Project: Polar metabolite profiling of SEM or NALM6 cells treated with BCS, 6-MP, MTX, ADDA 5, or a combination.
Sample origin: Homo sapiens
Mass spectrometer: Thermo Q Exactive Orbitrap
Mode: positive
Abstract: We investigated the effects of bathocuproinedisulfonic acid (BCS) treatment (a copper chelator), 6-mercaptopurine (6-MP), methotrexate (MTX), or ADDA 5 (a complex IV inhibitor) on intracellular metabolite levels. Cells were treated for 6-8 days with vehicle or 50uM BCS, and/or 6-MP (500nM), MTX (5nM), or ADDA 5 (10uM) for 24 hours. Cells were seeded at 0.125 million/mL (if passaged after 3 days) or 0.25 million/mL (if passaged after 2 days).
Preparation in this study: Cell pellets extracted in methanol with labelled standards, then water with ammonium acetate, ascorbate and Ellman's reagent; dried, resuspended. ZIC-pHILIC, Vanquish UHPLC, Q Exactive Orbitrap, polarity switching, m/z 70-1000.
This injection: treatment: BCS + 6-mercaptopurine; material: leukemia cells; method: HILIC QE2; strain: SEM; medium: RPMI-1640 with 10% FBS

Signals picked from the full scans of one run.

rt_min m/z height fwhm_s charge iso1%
6.96 112.087 1.6e6 10 - -
6.96 397.145 2.8e5 16 - -
6.96 300.069 2.1e5 22 - -
6.96 124.051 1.4e5 9 - -
7.08 440.943 2.8e5 15 - -
7.08 132.095 2.2e5 7 - -
7.11 158.154 1.3e6 21 - -
7.11 100.112 1.2e6 18 - -
7.11 72.081 1.0e6 6 - -
7.11 103.039 9.2e5 6 - -
7.11 88.076 6.8e5 16 - -
7.11 244.079 1.8e5 9 - -
7.11 177.088 1.8e5 15 - -
7.11 90.091 1.7e5 15 - -
7.11 206.077 1.4e5 10 - -
7.15 124.091 6.3e5 6 - -
7.15 146.081 2.8e5 21 - -
7.20 230.186 5.8e5 10 - -
7.23 165.051 9.2e5 16 - -
7.23 127.050 5.3e5 4 - -
7.23 295.053 3.0e5 9 - -
7.23 181.029 2.1e5 36 - -
7.23 151.050 1.8e5 31 - -
7.23 168.069 1.6e5 6 - -
7.23 272.088 1.3e5 9 - -
7.25 271.092 1.7e6 7 1 13
7.25 282.083 1.5e6 7 - -
7.25 109.040 1.5e6 6 - -
7.25 358.124 1.5e6 9 1 20
7.25 452.076 1.4e6 9 1 18
7.25 289.103 1.4e6 7 - -
7.25 202.071 1.4e6 6 - -
7.25 379.047 1.2e6 7 1 8
7.25 217.082 1.2e6 9 - -
7.25 433.109 1.0e6 10 1 19
7.25 124.063 9.5e5 9 - -
7.25 305.098 8.2e5 7 - -
7.25 454.055 8.2e5 9 1 18
7.25 201.087 8.0e5 9 - -
7.25 121.081 7.8e5 12 - -
7.25 213.087 7.6e5 9 - -
7.25 194.048 7.3e5 4 - -
7.25 344.108 7.0e5 9 - -
7.25 347.108 6.9e5 7 - -
7.25 415.098 6.8e5 9 1 25
7.25 227.066 6.5e5 7 - -
7.25 361.124 6.5e5 6 - -
7.25 242.113 6.2e5 7 - -
7.25 167.039 6.2e5 7 - -
7.25 121.040 6.2e5 10 - -
7.25 195.077 6.1e5 10 - -
7.25 525.147 5.9e5 9 - -
7.25 259.092 5.7e5 7 - -
7.25 241.155 5.6e5 13 - -
7.25 272.076 5.5e5 12 - -
7.25 243.097 5.3e5 7 - -
7.25 199.071 5.0e5 9 - -
7.25 286.103 4.5e5 9 - -
7.25 186.040 4.5e5 6 - -
7.25 359.108 4.4e5 9 - -
7.25 377.118 4.4e5 9 - -
7.25 399.103 4.4e5 12 - -
7.25 297.069 4.3e5 9 - -
7.25 341.098 4.2e5 9 - -
7.25 160.133 4.2e5 18 - -
7.25 149.071 4.1e5 18 - -
7.25 325.064 4.1e5 7 - -
7.25 415.081 4.0e5 10 1 31
7.25 371.054 4.0e5 10 - -
7.25 205.118 3.9e5 7 - -
7.25 385.087 3.9e5 9 - -
7.25 328.077 3.9e5 7 - -
7.25 317.098 3.7e5 10 - -
7.25 183.077 3.7e5 10 - -
7.25 148.060 3.6e5 10 - -
7.25 329.098 3.6e5 9 - -
7.25 772.067 3.6e5 10 1 52
7.25 241.082 3.6e5 7 - -
7.25 367.005 3.4e5 10 - -
7.25 201.051 3.3e5 6 - -
7.25 239.066 3.3e5 18 - -
7.25 228.050 3.2e5 16 - -
7.25 482.086 3.1e5 9 - -
7.25 261.144 3.0e5 7 - -
7.25 297.108 2.9e5 7 - -
7.25 425.140 2.9e5 9 - -
7.25 343.113 2.8e5 12 - -
7.25 319.113 2.8e5 9 - -
7.25 308.097 2.8e5 9 - -
7.25 298.053 2.8e5 7 - -
7.25 417.114 2.8e5 10 - -
7.25 409.085 2.7e5 12 - -
7.25 310.067 2.7e5 10 - -
7.25 331.113 2.6e5 12 - -
7.25 176.092 2.6e5 6 - -
7.25 248.113 2.6e5 6 - -
7.25 313.066 2.5e5 10 - -
7.25 135.081 2.5e5 10 - -
7.25 328.113 2.4e5 7 - -
7.25 468.125 2.4e5 10 - -
7.25 521.097 2.4e5 7 - -
7.25 165.066 2.3e5 24 - -
7.25 140.034 2.3e5 13 - -
7.25 227.103 2.3e5 9 - -
7.25 233.066 2.2e5 4 - -
7.25 375.103 2.2e5 7 - -
7.25 137.035 2.2e5 12 - -
7.25 256.082 2.2e5 7 - -
7.25 403.098 2.1e5 10 - -
7.25 315.082 2.1e5 12 - -
7.25 457.064 1.9e5 10 - -
7.25 299.087 1.9e5 10 - -
7.25 214.032 1.9e5 10 - -
7.25 244.093 1.8e5 6 - -
7.25 176.038 1.8e5 6 - -
7.25 327.082 1.8e5 10 - -
7.25 373.124 1.8e5 10 - -
7.25 296.087 1.8e5 7 - -
7.25 228.098 1.8e5 15 - -
7.25 317.086 1.7e5 7 - -
7.25 559.998 1.7e5 6 - -
7.25 357.092 1.7e5 10 - -
7.25 423.049 1.7e5 9 - -
7.25 504.071 1.6e5 7 - -
7.25 424.080 1.6e5 9 - -
7.25 445.108 1.6e5 7 - -
7.25 391.134 1.5e5 9 - -
7.25 388.134 1.5e5 10 - -
7.25 253.082 1.5e5 16 - -
7.25 350.059 1.5e5 7 - -
7.25 315.119 1.5e5 10 - -
7.25 187.108 1.5e5 12 - -
7.25 325.103 1.4e5 10 - -
7.25 334.113 1.4e5 16 - -
7.25 515.060 1.4e5 6 - -
7.25 224.103 1.4e5 9 - -
7.25 124.024 1.4e5 9 - -
7.25 369.092 1.3e5 7 - -
7.25 340.114 1.3e5 10 - -
7.25 524.043 1.3e5 6 - -
7.25 373.087 1.3e5 10 - -
7.25 269.077 1.3e5 10 - -
7.28 155.045 2.9e5 21 - -
7.28 181.061 2.0e5 13 - -
7.28 421.145 1.8e5 9 - -
7.28 403.081 1.6e5 6 - -
7.28 328.064 1.5e5 9 - -
7.28 401.082 1.4e5 7 - -
7.28 540.092 1.3e5 9 - -
7.28 301.103 1.3e5 30 - -
7.30 306.082 9.5e5 15 - -
7.30 538.005 8.8e5 12 1 27
7.30 386.119 1.9e5 10 - -
7.30 334.077 1.4e5 9 - -
7.33 391.097 1.8e5 12 - -
7.33 335.108 1.6e5 18 - -
7.33 554.107 1.5e5 13 - -
7.35 142.098 1.5e6 6 - -
7.35 99.079 1.5e6 15 - -
7.35 128.118 1.4e6 6 - -
7.35 102.055 1.3e6 6 - -
7.35 163.098 1.3e6 13 - -
7.35 97.076 1.3e6 7 - -
7.35 153.077 1.2e6 16 - -
7.35 178.109 1.2e6 13 - -
7.35 76.039 1.1e6 18 - -
7.35 111.067 1.1e6 7 - -
7.35 166.109 1.1e6 9 - -
7.35 100.063 1.1e6 16 - -
7.35 196.119 1.0e6 13 - -
7.35 125.082 9.3e5 9 - -
7.35 101.035 8.9e5 18 - -
7.35 119.082 8.2e5 21 - -
7.35 79.021 7.6e5 6 - -
7.35 139.098 7.3e5 19 - -
7.35 112.051 6.9e5 7 - -
7.35 115.050 6.4e5 9 - -
7.35 88.076 6.4e5 6 - -
7.35 165.114 6.1e5 25 - -
7.35 202.109 5.9e5 13 - -
7.35 161.082 5.6e5 9 - -
7.35 197.103 5.1e5 34 - -
7.35 84.044 4.4e5 7 - -
7.35 72.068 4.2e5 12 - -
7.35 97.063 3.9e5 9 - -
7.35 107.060 3.8e5 28 - -
7.35 195.135 3.6e5 7 - -
7.35 109.076 3.4e5 6 - -
7.35 84.056 3.2e5 7 - -
7.35 121.063 3.2e5 13 - -
7.35 96.068 2.5e5 38 - -
7.35 111.079 2.2e5 15 - -
7.35 180.124 1.7e5 24 - -
7.38 151.098 1.6e6 15 1 10
7.38 139.074 5.2e5 19 - -
7.38 192.124 4.0e5 9 - -
7.38 194.140 2.1e5 10 - -
7.38 275.075 1.8e5 30 - -
7.38 438.124 1.6e5 12 - -
7.38 152.016 1.5e5 12 - -
